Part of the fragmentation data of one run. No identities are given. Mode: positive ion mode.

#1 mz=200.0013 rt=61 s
BEGIN PEAKS
96.9390 / 14
97.9941 / 14
99.9362 / 18
100.9374 / 19
113.9671 / 16
115.9812 / 16
119.0861 / 15
120.9472 / 17
122.9478 / 50
123.9495 / 30
132.9062 / 14
134.9445 / 20
138.9528 / 82
139.9536 / 16
140.9583 / 64
141.9595 / 25
145.9494 / 13
150.9590 / 30
156.9691 / 46
157.9591 / 16
158.9696 / 100
159.9677 / 14
173.9746 / 13
174.9767 / 16
175.9673 / 16
176.9818 / 56
180.9440 / 18
196.9378 / 14
END PEAKS

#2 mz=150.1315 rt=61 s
BEGIN PEAKS
90.9847 / 16
100.9554 / 12
106.9013 / 15
107.0749 / 16
116.9343 / 25
117.0577 / 16
118.0697 / 15
118.9689 / 13
120.0810 / 30
133.8463 / 11
134.0981 / 18
134.9435 / 14
135.1056 / 100
136.1102 / 29
138.9595 / 18
142.9905 / 17
150.1305 / 25
END PEAKS

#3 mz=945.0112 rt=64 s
BEGIN PEAKS
662.8103 / 80
701.8152 / 76
730.7513 / 35
778.7380 / 90
795.8472 / 63
820.6620 / 100
858.9600 / 88
924.8074 / 31
939.5176 / 45
END PEAKS

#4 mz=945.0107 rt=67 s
BEGIN PEAKS
301.8336 / 28
652.6839 / 46
668.3911 / 100
672.8078 / 49
722.6824 / 81
736.7511 / 61
747.4202 / 22
761.8420 / 31
762.3529 / 38
785.6506 / 54
808.8123 / 58
922.0193 / 41
END PEAKS

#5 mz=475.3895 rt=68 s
BEGIN PEAKS
133.0498 / 47
134.0535 / 18
149.0456 / 41
177.0062 / 19
200.0596 / 22
207.0701 / 100
209.0693 / 17
223.0635 / 69
223.1008 / 18
223.7821 / 19
224.0688 / 35
225.0641 / 20
231.9500 / 17
277.8773 / 17
321.8881 / 18
327.0393 / 18
333.9131 / 20
343.3799 / 25
352.1420 / 22
368.8689 / 18
369.0791 / 17
372.1787 / 20
387.8590 / 22
388.1844 / 23
388.8473 / 19
398.8234 / 17
450.8570 / 19
473.3251 / 39
END PEAKS

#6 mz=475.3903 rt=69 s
BEGIN PEAKS
133.0471 / 26
134.0536 / 18
149.0447 / 26
161.1302 / 18
167.0534 / 21
200.0639 / 41
202.0603 / 17
207.0683 / 100
208.0770 / 33
209.0707 / 25
223.0650 / 75
225.0423 / 20
225.0601 / 34
268.1266 / 29
269.1200 / 17
272.8448 / 18
280.8313 / 18
323.2359 / 20
330.9308 / 19
335.1110 / 19
337.3223 / 19
340.1940 / 17
340.9175 / 23
363.8791 / 21
372.8282 / 19
417.8401 / 18
422.2942 / 22
473.3235 / 63
END PEAKS

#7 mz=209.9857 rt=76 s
BEGIN PEAKS
88.9574 / 17
97.9607 / 17
98.9777 / 14
106.9650 / 35
111.9788 / 14
115.9691 / 54
122.9522 / 21
124.9486 / 13
124.9747 / 53
128.9872 / 16
133.9800 / 100
134.9747 / 15
136.9493 / 18
138.9526 / 31
140.9602 / 18
142.9884 / 19
151.9655 / 18
152.9546 / 13
154.9535 / 13
156.9710 / 14
158.0105 / 13
158.9753 / 26
169.9246 / 15
176.9846 / 15
194.9068 / 21
195.9365 / 15
198.9202 / 16
199.9994 / 14
END PEAKS

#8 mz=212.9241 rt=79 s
BEGIN PEAKS
59.0182 / 20
88.9556 / 36
97.0704 / 22
97.9573 / 69
97.9915 / 22
106.9637 / 45
115.9662 / 25
116.9716 / 22
118.9360 / 25
121.9833 / 20
124.9530 / 21
124.9760 / 38
127.9428 / 21
133.9814 / 100
134.9422 / 39
134.9776 / 23
136.9445 / 43
138.9900 / 21
142.9899 / 25
143.9846 / 23
144.9869 / 22
152.9559 / 20
154.9528 / 21
163.9652 / 20
170.9352 / 21
194.9111 / 82
196.9071 / 21
200.9529 / 27
END PEAKS

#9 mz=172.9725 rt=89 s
BEGIN PEAKS
88.9537 / 21
97.9604 / 27
107.9678 / 24
112.9497 / 22
113.9417 / 18
116.9332 / 49
116.9652 / 18
120.9572 / 19
124.9731 / 21
127.9451 / 21
129.0166 / 18
132.0058 / 26
133.9815 / 39
134.9466 / 46
136.9540 / 19
138.9527 / 84
138.9783 / 25
140.9301 / 19
140.9632 / 21
142.9839 / 29
144.9798 / 24
148.9776 / 18
150.0141 / 23
153.9518 / 18
154.9826 / 21
156.9631 / 100
165.0083 / 22
170.9665 / 20
END PEAKS

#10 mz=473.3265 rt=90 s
BEGIN PEAKS
133.0462 / 14
149.0479 / 36
167.0606 / 15
200.0661 / 38
202.0619 / 12
203.0646 / 12
207.0717 / 61
213.0855 / 15
221.9313 / 12
223.0643 / 61
238.9028 / 14
242.9153 / 14
293.8963 / 18
304.9292 / 20
312.9006 / 12
328.8379 / 16
330.1962 / 12
339.2087 / 15
352.1048 / 17
353.1213 / 13
356.8333 / 15
358.9982 / 19
379.4202 / 16
395.8405 / 18
398.8474 / 16
399.3484 / 20
412.8350 / 16
473.3255 / 100
END PEAKS

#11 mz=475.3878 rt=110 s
BEGIN PEAKS
116.9888 / 14
133.0524 / 32
135.0472 / 17
149.0461 / 47
150.0464 / 18
160.9938 / 15
167.0494 / 16
200.0593 / 19
207.0314 / 17
207.0706 / 100
209.0709 / 15
223.0654 / 42
224.0663 / 23
225.0761 / 28
243.8965 / 16
267.1256 / 16
299.8318 / 17
312.0985 / 15
328.8271 / 14
341.8809 / 15
342.8346 / 18
352.3290 / 18
363.1884 / 17
396.8826 / 19
409.8765 / 17
416.2874 / 15
439.8415 / 14
473.3163 / 42
END PEAKS

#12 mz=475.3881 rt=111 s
BEGIN PEAKS
133.0478 / 14
150.0517 / 12
200.0668 / 15
202.0558 / 13
207.0672 / 100
208.0704 / 14
223.0635 / 74
225.0782 / 20
281.2147 / 15
299.1978 / 14
311.2234 / 13
311.8381 / 17
318.8759 / 15
322.1630 / 14
324.1414 / 12
336.8835 / 14
364.8512 / 14
375.0752 / 14
375.8696 / 15
378.3856 / 15
388.9100 / 14
389.2594 / 14
393.2431 / 12
393.8471 / 13
395.8560 / 15
412.3497 / 14
418.8287 / 14
473.3188 / 44
END PEAKS

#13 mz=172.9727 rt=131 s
BEGIN PEAKS
97.9606 / 17
100.0776 / 12
106.9651 / 17
107.9698 / 15
110.9765 / 15
113.0088 / 16
113.9650 / 14
115.9737 / 33
116.9325 / 38
118.9342 / 13
120.9515 / 11
123.9562 / 12
124.9750 / 54
125.9874 / 14
127.9608 / 15
132.0069 / 12
133.9822 / 30
134.9420 / 40
136.9400 / 13
138.9523 / 80
142.9881 / 17
144.0252 / 13
151.0102 / 13
152.9549 / 21
153.0198 / 11
153.9518 / 12
154.9832 / 13
156.9644 / 100
END PEAKS

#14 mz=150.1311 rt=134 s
BEGIN PEAKS
55.9852 / 15
106.0633 / 11
110.9777 / 18
112.9243 / 8
116.9332 / 15
117.0578 / 13
117.9314 / 12
119.0710 / 4
120.0795 / 11
121.0750 / 12
121.0925 / 5
122.0558 / 7
133.0899 / 13
134.0993 / 54
134.9466 / 14
135.1058 / 100
136.1087 / 13
144.0444 / 15
150.1298 / 26
END PEAKS

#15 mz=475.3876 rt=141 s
BEGIN PEAKS
134.0559 / 15
149.0464 / 34
167.0577 / 30
195.9114 / 15
200.0612 / 36
201.0731 / 14
202.0637 / 21
203.0675 / 16
207.0704 / 100
208.0698 / 14
209.0701 / 26
223.0658 / 70
224.0676 / 26
231.9290 / 15
267.1354 / 15
280.1747 / 15
281.3452 / 15
289.8607 / 20
290.9052 / 16
305.8927 / 16
311.8385 / 13
312.3377 / 22
328.3149 / 14
337.9111 / 19
357.8568 / 18
358.3878 / 19
380.1805 / 19
473.3156 / 50
END PEAKS

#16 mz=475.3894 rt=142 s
BEGIN PEAKS
134.0121 / 12
134.0628 / 11
149.0460 / 24
151.0420 / 11
152.0097 / 11
167.0603 / 13
199.0661 / 11
200.0601 / 22
207.0702 / 42
208.0712 / 11
209.0647 / 22
223.0640 / 100
224.0742 / 23
226.0895 / 13
261.9049 / 13
268.1154 / 11
270.1281 / 12
297.8640 / 11
305.8962 / 15
327.8500 / 16
340.8625 / 11
352.9084 / 12
354.3267 / 11
365.9054 / 16
370.9285 / 14
417.8239 / 11
418.8089 / 12
473.3183 / 30
END PEAKS

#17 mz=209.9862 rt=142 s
BEGIN PEAKS
97.9600 / 53
106.9629 / 29
110.9786 / 16
115.9688 / 24
116.9953 / 15
120.9196 / 14
122.9511 / 29
124.9441 / 12
124.9749 / 36
128.9577 / 16
133.9801 / 100
136.9451 / 18
138.9554 / 25
139.9513 / 15
140.9605 / 17
142.9851 / 27
150.9576 / 13
152.9583 / 14
158.9733 / 34
163.9617 / 14
168.9645 / 15
170.9612 / 14
176.9005 / 13
176.9814 / 23
182.9062 / 13
186.9766 / 13
194.9544 / 12
194.9877 / 13
END PEAKS

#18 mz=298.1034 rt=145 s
BEGIN PEAKS
134.9447 / 16
136.0619 / 100
136.0961 / 16
144.9129 / 18
146.9564 / 17
164.9216 / 18
186.9334 / 16
194.9130 / 15
204.9525 / 21
212.9218 / 29
214.9084 / 20
215.8810 / 15
221.9288 / 19
224.8945 / 15
228.9326 / 19
230.9341 / 39
231.1118 / 14
234.9243 / 18
248.8951 / 17
252.9238 / 17
256.1242 / 14
260.9169 / 20
262.9079 / 15
269.9241 / 17
272.8913 / 20
280.9221 / 28
295.1983 / 15
295.8312 / 19
END PEAKS

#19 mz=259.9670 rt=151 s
BEGIN PEAKS
97.9608 / 20
101.9511 / 34
106.9662 / 15
115.9731 / 14
117.9316 / 19
128.9579 / 17
133.0694 / 14
133.9803 / 40
141.9503 / 18
141.9787 / 17
142.9479 / 17
142.9863 / 19
143.9848 / 22
173.9323 / 18
185.9025 / 17
193.9555 / 16
194.9066 / 18
200.9289 / 100
201.9265 / 14
201.9887 / 15
202.9241 / 17
208.9375 / 16
209.9455 / 16
210.9358 / 14
216.9258 / 31
218.9370 / 25
234.9492 / 16
236.9484 / 42
END PEAKS

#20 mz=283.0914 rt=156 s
BEGIN PEAKS
111.1213 / 17
130.0835 / 14
136.0618 / 100
139.1168 / 16
144.0014 / 13
145.9904 / 18
152.9485 / 14
183.9062 / 14
186.9305 / 13
192.9949 / 14
195.9060 / 14
205.1004 / 16
215.8861 / 16
216.0856 / 18
224.8883 / 14
233.9003 / 16
234.8905 / 17
248.8321 / 14
254.9755 / 16
255.9265 / 14
258.9088 / 16
260.9158 / 18
260.9590 / 17
262.9294 / 39
264.8959 / 16
265.9432 / 14
268.9015 / 19
269.9211 / 16
END PEAKS

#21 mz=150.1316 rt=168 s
BEGIN PEAKS
91.0551 / 7
95.0789 / 2
104.0158 / 6
106.0800 / 8
107.0757 / 7
115.0534 / 6
116.9336 / 12
117.9316 / 6
118.9473 / 6
119.0711 / 7
120.0836 / 22
121.0795 / 4
122.0208 / 6
122.0999 / 6
122.9569 / 5
133.0878 / 6
134.0981 / 56
134.1748 / 5
134.9440 / 11
135.0556 / 5
135.1050 / 100
136.1100 / 30
136.1820 / 3
136.9611 / 2
137.0566 / 3
138.9409 / 7
139.1005 / 5
150.1290 / 17
END PEAKS

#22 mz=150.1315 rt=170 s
BEGIN PEAKS
100.9516 / 5
104.0138 / 5
105.0596 / 7
106.0629 / 4
106.9961 / 6
107.0373 / 5
108.0816 / 3
116.9317 / 9
119.0746 / 10
120.0827 / 24
121.0874 / 7
122.0032 / 5
133.0872 / 6
134.0980 / 61
134.8291 / 4
134.9417 / 4
135.0741 / 6
135.1051 / 100
135.1805 / 4
136.1086 / 16
136.8447 / 2
139.0066 / 6
139.0817 / 2
140.9065 / 4
145.9400 / 2
148.1166 / 4
150.1285 / 11
END PEAKS

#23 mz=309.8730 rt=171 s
BEGIN PEAKS
116.0690 / 13
129.1038 / 100
140.0879 / 14
145.0206 / 14
190.9654 / 14
199.1786 / 15
200.1825 / 13
211.9108 / 13
212.0093 / 13
212.1339 / 14
218.9060 / 15
221.1525 / 13
224.8972 / 16
226.0757 / 14
226.1564 / 20
230.1504 / 14
235.0522 / 12
239.0508 / 13
239.9193 / 12
241.1322 / 13
242.9032 / 13
244.1579 / 16
249.0886 / 13
260.9139 / 25
261.9115 / 14
264.1450 / 13
269.1234 / 12
301.6747 / 14
END PEAKS

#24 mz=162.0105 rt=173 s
BEGIN PEAKS
88.9519 / 15
97.9584 / 26
101.9539 / 18
106.9653 / 15
115.9712 / 25
116.0053 / 16
116.9316 / 16
118.9366 / 7
120.9439 / 16
122.0209 / 17
123.9365 / 21
124.9244 / 18
124.9756 / 18
132.9754 / 17
133.9818 / 100
134.1022 / 16
134.9406 / 30
134.9841 / 20
135.1126 / 12
135.9500 / 17
136.9449 / 17
140.0340 / 19
142.9859 / 65
149.1260 / 5
154.9562 / 21
156.9619 / 13
157.0217 / 14
159.9933 / 19
END PEAKS

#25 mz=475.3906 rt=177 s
BEGIN PEAKS
133.0496 / 20
149.0444 / 23
151.0398 / 17
155.0899 / 15
200.0655 / 16
207.0724 / 64
211.1122 / 14
218.0326 / 15
220.9101 / 17
223.0646 / 100
224.0655 / 24
225.1751 / 15
270.1193 / 17
290.9600 / 22
297.8944 / 16
305.8584 / 19
322.8500 / 15
323.8951 / 19
351.7023 / 16
361.3179 / 14
366.8849 / 19
386.8611 / 18
398.1252 / 15
399.3452 / 16
405.8340 / 15
450.8328 / 15
454.8391 / 16
473.3112 / 26
END PEAKS

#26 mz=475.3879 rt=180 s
BEGIN PEAKS
110.0707 / 19
120.0852 / 19
133.0510 / 29
149.0452 / 32
167.0659 / 22
176.9034 / 24
186.1695 / 18
202.0636 / 20
207.0686 / 61
208.0668 / 29
223.0654 / 100
225.0631 / 18
226.1376 / 20
266.9536 / 20
312.8377 / 24
317.9199 / 29
319.0956 / 19
320.8434 / 19
334.8600 / 21
349.3734 / 18
353.1705 / 22
353.8178 / 29
367.3653 / 18
370.3772 / 22
392.8534 / 21
405.1806 / 26
415.8212 / 19
473.3259 / 33
END PEAKS

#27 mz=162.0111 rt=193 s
BEGIN PEAKS
88.9543 / 35
97.9587 / 39
98.9634 / 19
106.9634 / 23
115.9717 / 22
116.9320 / 32
118.9370 / 29
119.0731 / 12
122.0229 / 21
122.9612 / 16
124.9242 / 20
124.9739 / 100
131.0567 / 14
131.9719 / 20
133.9852 / 23
134.9409 / 20
136.9493 / 19
138.9450 / 19
139.8360 / 16
140.0031 / 15
142.9885 / 25
145.9537 / 46
146.0817 / 11
146.1034 / 15
149.1185 / 18
152.9583 / 35
157.0190 / 11
END PEAKS

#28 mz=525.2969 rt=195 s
BEGIN PEAKS
120.0786 / 77
136.0751 / 64
195.0795 / 74
225.0673 / 75
256.1239 / 84
268.9373 / 75
272.8811 / 77
290.1489 / 74
290.8714 / 73
303.8462 / 90
309.2084 / 66
314.9001 / 69
329.9000 / 73
359.8707 / 75
362.8967 / 74
370.8596 / 71
384.1762 / 64
391.2926 / 75
409.8737 / 78
414.2924 / 73
429.8364 / 58
436.7794 / 83
439.7625 / 100
441.1198 / 58
449.7343 / 58
467.3293 / 68
483.1905 / 66
502.2647 / 83
END PEAKS

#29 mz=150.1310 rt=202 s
BEGIN PEAKS
93.0810 / 10
102.9145 / 9
106.0041 / 11
107.0752 / 11
116.9337 / 10
120.0832 / 56
121.0826 / 11
122.0625 / 10
127.9878 / 6
132.0840 / 13
133.0877 / 8
133.9776 / 9
134.0992 / 77
134.9412 / 16
135.1062 / 100
136.1106 / 29
137.8942 / 5
138.9478 / 5
148.1184 / 8
150.1300 / 8
END PEAKS

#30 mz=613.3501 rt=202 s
BEGIN PEAKS
136.0797 / 16
143.9966 / 16
219.1151 / 18
258.1727 / 17
286.9576 / 15
298.1802 / 22
313.0910 / 16
336.8622 / 15
345.6855 / 17
350.9000 / 15
374.0321 / 21
378.8509 / 15
394.2231 / 17
417.1328 / 16
425.2154 / 15
433.3714 / 24
444.7932 / 17
448.7769 / 15
486.3103 / 19
487.4565 / 16
497.2996 / 16
497.7968 / 19
509.0490 / 24
509.1748 / 15
555.2735 / 16
569.7543 / 17
573.5990 / 20
613.3447 / 100
END PEAKS

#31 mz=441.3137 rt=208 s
BEGIN PEAKS
116.0733 / 40
153.1061 / 9
157.1702 / 9
170.0882 / 8
185.1656 / 100
186.1688 / 22
194.9740 / 10
213.1605 / 52
213.9408 / 9
214.1665 / 8
223.9195 / 10
229.1558 / 25
258.9089 / 12
265.0515 / 10
274.8507 / 9
279.9053 / 10
285.1671 / 8
308.8738 / 9
318.8574 / 10
319.8034 / 7
321.8781 / 9
322.8964 / 8
333.8557 / 10
335.8513 / 9
338.1383 / 10
350.3673 / 7
398.8600 / 9
435.8361 / 9
END PEAKS

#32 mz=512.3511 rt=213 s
BEGIN PEAKS
116.0712 / 31
143.1179 / 72
171.1138 / 100
172.1187 / 15
173.1331 / 27
185.1254 / 15
185.1687 / 16
196.1121 / 16
199.1824 / 24
229.1560 / 42
284.1964 / 70
285.1919 / 25
357.2548 / 19
357.3376 / 16
365.0342 / 18
366.8654 / 22
371.3657 / 15
385.3747 / 17
397.2635 / 15
399.2095 / 17
402.1175 / 18
406.7401 / 21
413.7902 / 19
419.8767 / 15
429.3413 / 17
446.8277 / 19
490.0478 / 19
509.2959 / 19
END PEAKS

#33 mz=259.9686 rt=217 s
BEGIN PEAKS
97.9599 / 19
101.9519 / 17
112.9901 / 18
123.9653 / 18
124.9845 / 21
125.0170 / 16
134.9402 / 32
134.9564 / 15
135.0512 / 14
142.9861 / 20
145.9546 / 18
169.0337 / 15
172.9423 / 15
172.9606 / 26
183.9470 / 16
194.9048 / 15
198.9205 / 17
200.9308 / 84
201.9211 / 15
202.9216 / 31
218.9368 / 16
219.9382 / 17
234.9440 / 15
236.9486 / 100
237.9459 / 27
238.9466 / 19
243.9313 / 14
254.9593 / 24
END PEAKS

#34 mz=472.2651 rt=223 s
BEGIN PEAKS
104.0747 / 41
133.0809 / 40
149.0434 / 36
166.0943 / 40
167.0549 / 49
202.0652 / 36
207.0741 / 100
225.0833 / 51
269.9111 / 32
317.1258 / 38
329.1779 / 40
339.8754 / 38
344.2259 / 41
348.8457 / 36
349.8537 / 34
360.9096 / 51
364.8485 / 39
365.3391 / 33
375.3963 / 54
381.3657 / 44
399.8506 / 40
401.8388 / 42
410.8288 / 34
413.2681 / 71
422.8718 / 37
434.3710 / 35
464.0103 / 32
470.2299 / 37
END PEAKS

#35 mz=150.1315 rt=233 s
BEGIN PEAKS
79.9444 / 11
97.0390 / 7
104.0502 / 11
106.0696 / 10
119.0557 / 12
119.0774 / 12
120.0819 / 46
121.0837 / 9
122.0272 / 11
122.0998 / 11
124.0226 / 10
133.0738 / 10
134.0986 / 87
134.9468 / 8
135.1056 / 100
136.1060 / 29
136.1261 / 6
137.1753 / 5
143.0548 / 7
148.1160 / 11
150.1282 / 23
END PEAKS

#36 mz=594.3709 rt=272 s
BEGIN PEAKS
104.1099 / 89
105.1169 / 18
132.1039 / 52
133.1062 / 22
158.1034 / 23
187.1104 / 18
292.8983 / 22
360.2597 / 17
374.8568 / 18
377.4622 / 21
406.4558 / 17
410.2240 / 18
428.2088 / 19
439.8341 / 17
445.3019 / 23
449.4692 / 16
479.0096 / 20
481.3033 / 15
507.9279 / 16
530.7665 / 18
550.3705 / 17
558.3433 / 43
559.3436 / 44
576.3497 / 100
577.3623 / 40
578.3555 / 19
579.3577 / 15
594.3687 / 30
END PEAKS

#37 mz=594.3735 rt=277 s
BEGIN PEAKS
104.1080 / 73
104.1275 / 22
105.1090 / 15
132.1057 / 13
177.1258 / 12
178.1098 / 15
209.0066 / 12
252.1331 / 11
269.1105 / 15
303.1357 / 11
346.3744 / 11
402.8965 / 11
407.8048 / 13
413.2686 / 11
442.3123 / 14
462.8062 / 16
481.9538 / 11
498.5612 / 13
500.7632 / 17
510.2805 / 13
539.9432 / 12
558.3380 / 46
559.3426 / 17
576.3505 / 100
577.3596 / 60
578.3577 / 12
579.3557 / 11
580.5891 / 12
END PEAKS

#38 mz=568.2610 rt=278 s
BEGIN PEAKS
107.0888 / 9
115.9752 / 6
137.0597 / 12
177.1284 / 7
179.1072 / 10
203.1784 / 11
210.0436 / 8
221.1899 / 7
231.1732 / 26
249.1817 / 13
252.9142 / 7
277.1802 / 100
277.3375 / 7
278.1844 / 33
279.1867 / 11
351.2140 / 48
352.2170 / 12
364.2121 / 12
383.2440 / 18
384.2440 / 16
401.4597 / 7
409.9577 / 8
425.8644 / 7
433.0238 / 7
433.4629 / 7
433.8525 / 10
449.1694 / 7
472.0915 / 8
END PEAKS

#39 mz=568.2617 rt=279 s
BEGIN PEAKS
107.0846 / 14
111.0457 / 13
137.0612 / 13
150.1360 / 15
173.0781 / 12
180.9709 / 15
183.9170 / 16
203.1839 / 13
249.1944 / 13
277.1799 / 100
278.1853 / 21
279.1786 / 13
292.9489 / 12
295.1924 / 17
351.2212 / 32
381.8744 / 17
383.2380 / 13
390.8479 / 13
412.9122 / 12
433.8355 / 13
434.8309 / 14
439.8877 / 13
448.8274 / 15
455.3226 / 13
456.9802 / 14
494.8174 / 13
512.9855 / 14
531.8160 / 12
END PEAKS

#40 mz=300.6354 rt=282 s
BEGIN PEAKS
107.0861 / 51
153.9076 / 52
155.9487 / 47
184.0750 / 89
185.9063 / 53
192.1031 / 56
204.0759 / 51
212.9217 / 48
219.1065 / 53
222.1423 / 65
226.1192 / 59
235.1289 / 49
237.1254 / 49
244.1345 / 100
246.1211 / 55
247.1244 / 55
250.9180 / 50
251.9026 / 51
253.9154 / 52
255.1283 / 64
295.1162 / 50
END PEAKS

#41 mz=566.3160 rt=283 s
BEGIN PEAKS
104.1113 / 6
111.0459 / 8
179.1072 / 7
184.0752 / 100
185.0784 / 16
186.0854 / 7
196.0455 / 6
204.1868 / 7
226.0869 / 6
232.1112 / 5
249.1882 / 9
258.1059 / 7
259.1781 / 7
277.1786 / 38
278.1865 / 10
330.9206 / 7
351.2181 / 10
352.2240 / 6
353.2231 / 7
364.2155 / 10
368.8469 / 8
383.8219 / 8
389.8340 / 6
415.8255 / 7
424.4775 / 5
462.8235 / 5
475.2795 / 6
501.8685 / 7
END PEAKS

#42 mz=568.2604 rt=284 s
BEGIN PEAKS
106.0596 / 7
111.0481 / 10
125.0023 / 8
137.0639 / 14
140.0105 / 7
151.0815 / 7
173.0227 / 15
179.1074 / 8
184.0786 / 12
186.0163 / 8
221.1901 / 12
225.1246 / 8
231.1709 / 11
249.1836 / 29
260.0571 / 8
277.1798 / 100
278.1817 / 13
295.1945 / 15
351.2154 / 57
352.2231 / 8
353.2309 / 8
364.2106 / 16
383.2390 / 10
407.0421 / 8
426.3661 / 9
442.8153 / 10
456.2455 / 8
557.3118 / 8
END PEAKS

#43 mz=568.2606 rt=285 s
BEGIN PEAKS
128.9896 / 15
161.1305 / 11
173.0233 / 15
184.0730 / 20
185.0781 / 11
203.1870 / 11
204.1925 / 14
206.1994 / 14
231.1844 / 12
249.1888 / 21
249.2657 / 11
250.1903 / 11
259.0756 / 14
277.1807 / 100
306.9557 / 13
315.0664 / 16
351.2128 / 39
352.2200 / 25
364.2133 / 25
368.8507 / 12
392.8812 / 12
400.2923 / 13
423.3261 / 12
431.1851 / 31
439.2874 / 12
449.2159 / 11
523.2872 / 13
548.3086 / 11
END PEAKS

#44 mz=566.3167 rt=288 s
BEGIN PEAKS
65.8916 / 17
104.1113 / 45
125.0020 / 18
139.0041 / 18
184.0750 / 100
185.0777 / 34
231.1682 / 23
277.1761 / 20
291.0378 / 17
312.1445 / 18
351.2244 / 42
367.8191 / 16
380.3592 / 18
383.2446 / 19
393.7925 / 18
395.1404 / 17
395.9676 / 17
403.7995 / 19
408.8219 / 20
421.0071 / 17
472.8048 / 17
493.8351 / 20
500.4155 / 20
526.7980 / 16
534.3249 / 19
539.9751 / 15
541.8126 / 22
564.3707 / 15
END PEAKS

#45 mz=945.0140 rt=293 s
BEGIN PEAKS
107.9678 / 93
272.7101 / 32
373.8088 / 50
627.8348 / 57
728.1398 / 98
744.6978 / 57
749.6754 / 66
789.6954 / 55
822.3398 / 30
861.0035 / 54
865.2775 / 48
924.4513 / 87
945.0128 / 100
END PEAKS

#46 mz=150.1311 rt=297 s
BEGIN PEAKS
93.0733 / 3
105.0605 / 4
106.0660 / 6
107.0867 / 4
107.9678 / 5
108.0795 / 5
109.0500 / 4
115.0597 / 4
116.9333 / 5
117.0578 / 6
118.0655 / 7
119.0797 / 5
120.0812 / 20
120.9459 / 5
121.0848 / 5
123.0738 / 4
124.0848 / 4
125.0176 / 3
134.0970 / 74
134.9515 / 4
135.1057 / 100
136.1081 / 8
137.1101 / 3
138.0322 / 3
138.9479 / 4
139.0675 / 7
142.9502 / 6
150.1314 / 13
END PEAKS

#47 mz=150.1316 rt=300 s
BEGIN PEAKS
93.0541 / 4
93.0733 / 4
104.0096 / 6
105.0555 / 4
106.0634 / 5
107.0700 / 4
107.0756 / 4
108.0816 / 4
115.0554 / 5
115.0895 / 1
117.0741 / 4
119.0732 / 6
120.0808 / 27
121.0821 / 4
122.9501 / 5
123.1002 / 2
124.0804 / 5
128.9623 / 2
132.0862 / 2
134.0982 / 67
135.0162 / 2
135.1055 / 100
136.1080 / 13
136.8306 / 2
136.9167 / 4
137.1124 / 3
137.1614 / 2
150.1277 / 4
END PEAKS

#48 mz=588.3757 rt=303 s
BEGIN PEAKS
117.0556 / 4
124.9997 / 12
184.0747 / 100
184.1046 / 6
185.0784 / 10
185.1090 / 5
217.0811 / 7
256.9270 / 7
283.1104 / 5
366.8652 / 3
375.0178 / 8
387.2755 / 6
389.0203 / 5
405.3083 / 3
423.8414 / 5
434.8597 / 4
436.8373 / 6
463.8079 / 6
464.2923 / 7
466.7699 / 4
467.2043 / 5
474.8882 / 5
492.8402 / 3
529.8074 / 5
544.8228 / 4
547.1107 / 5
567.7653 / 6
570.3668 / 3
END PEAKS

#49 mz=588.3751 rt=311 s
BEGIN PEAKS
175.1501 / 13
184.0746 / 100
186.0798 / 9
186.1450 / 12
214.9753 / 9
218.1235 / 15
289.2141 / 11
290.9054 / 8
332.2611 / 11
359.1307 / 10
372.1447 / 13
387.2994 / 10
388.8441 / 10
388.8872 / 10
405.3016 / 11
417.8811 / 9
429.8663 / 13
450.8747 / 12
460.3133 / 14
465.7820 / 10
483.1863 / 8
486.8284 / 11
492.7921 / 18
495.3976 / 15
503.2961 / 9
522.2630 / 13
524.8312 / 8
574.9774 / 11
END PEAKS

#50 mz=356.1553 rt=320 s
BEGIN PEAKS
91.0550 / 30
95.0886 / 32
107.0867 / 28
109.0270 / 28
109.1040 / 28
133.1106 / 31
137.0239 / 32
138.0275 / 32
147.0350 / 61
156.0369 / 100
170.9980 / 27
172.9970 / 29
191.0266 / 26
194.0929 / 51
219.0150 / 60
219.0503 / 28
228.0269 / 27
228.0585 / 47
230.9305 / 33
237.0598 / 31
260.9365 / 27
261.0330 / 38
275.1208 / 77
293.0523 / 67
302.9262 / 30
304.8670 / 27
313.1453 / 45
356.1527 / 52
END PEAKS

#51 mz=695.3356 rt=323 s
BEGIN PEAKS
95.0848 / 84
107.9679 / 70
118.9713 / 67
135.0048 / 56
291.9453 / 74
297.1471 / 87
356.1540 / 93
372.1758 / 59
396.8398 / 69
415.1562 / 87
431.9024 / 82
441.8187 / 70
459.2512 / 100
486.8728 / 72
497.7841 / 75
530.8488 / 85
532.7856 / 72
533.2766 / 72
548.3459 / 85
564.8253 / 77
576.7785 / 54
578.4717 / 100
582.7203 / 92
585.0574 / 79
592.4020 / 67
632.7821 / 74
656.5350 / 82
674.3694 / 62
END PEAKS

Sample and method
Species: Acropora yongei
MS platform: maXis
Sample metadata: material: coral tissue extract; extract: 70% methanol; method: C18 UPLC, positive ESI, maXis Q-TOF
Data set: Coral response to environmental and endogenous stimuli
